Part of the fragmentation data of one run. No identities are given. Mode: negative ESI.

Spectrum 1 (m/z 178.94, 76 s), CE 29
162.78 999
160.91 311
142.90 181
135.94 111
134.79 277
134.19 77
130.86 41
118.77 228
100.68 34
92.84 110
88.81 132
86.74 31

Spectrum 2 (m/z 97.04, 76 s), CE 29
96.71 999
52.69 23

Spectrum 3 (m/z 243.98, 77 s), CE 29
227.02 107
225.96 999
197.97 107
182.00 51
164.97 71
163.95 570
162.05 56
118.93 56
117.85 651
95.73 432
80.76 31

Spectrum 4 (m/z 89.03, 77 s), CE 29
88.66 999
87.74 214

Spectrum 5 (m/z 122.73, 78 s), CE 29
122.92 999
104.81 36
103.97 27
94.91 20
93.96 17
79.70 225
77.74 108
74.93 17
58.86 43

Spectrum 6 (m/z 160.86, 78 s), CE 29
161.01 63
142.97 75
132.80 214
130.86 199
116.77 999
114.94 39
112.80 88
100.81 184
96.88 37
88.82 77
72.84 110
58.73 32

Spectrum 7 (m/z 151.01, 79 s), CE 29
151.02 999
135.92 38
134.05 28
132.94 323
132.10 61
130.95 45
122.90 32
121.74 119
120.79 20
118.90 31
107.80 26
106.77 46
105.81 17
100.87 34
99.75 150
98.72 58
88.84 36
65.90 11

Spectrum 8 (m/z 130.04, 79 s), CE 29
129.96 999
129.08 83

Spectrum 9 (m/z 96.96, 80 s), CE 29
96.72 999
52.65 31

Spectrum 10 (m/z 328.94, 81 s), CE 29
310.05 42
285.04 999

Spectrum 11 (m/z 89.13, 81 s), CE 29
88.77 999
70.92 2

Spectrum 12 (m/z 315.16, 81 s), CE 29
224.97 94
206.90 42
195.03 39
164.79 144
162.89 79
153.95 64
152.90 999
152.11 418
150.95 58
108.89 86
107.94 48

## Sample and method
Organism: Nicotiana tabacum
Strain: White Burley
Method: LC-MS negative ion mode, Thermo LTQ
Material: leaf
Title: M-CMV infected Nicotiana tabacum
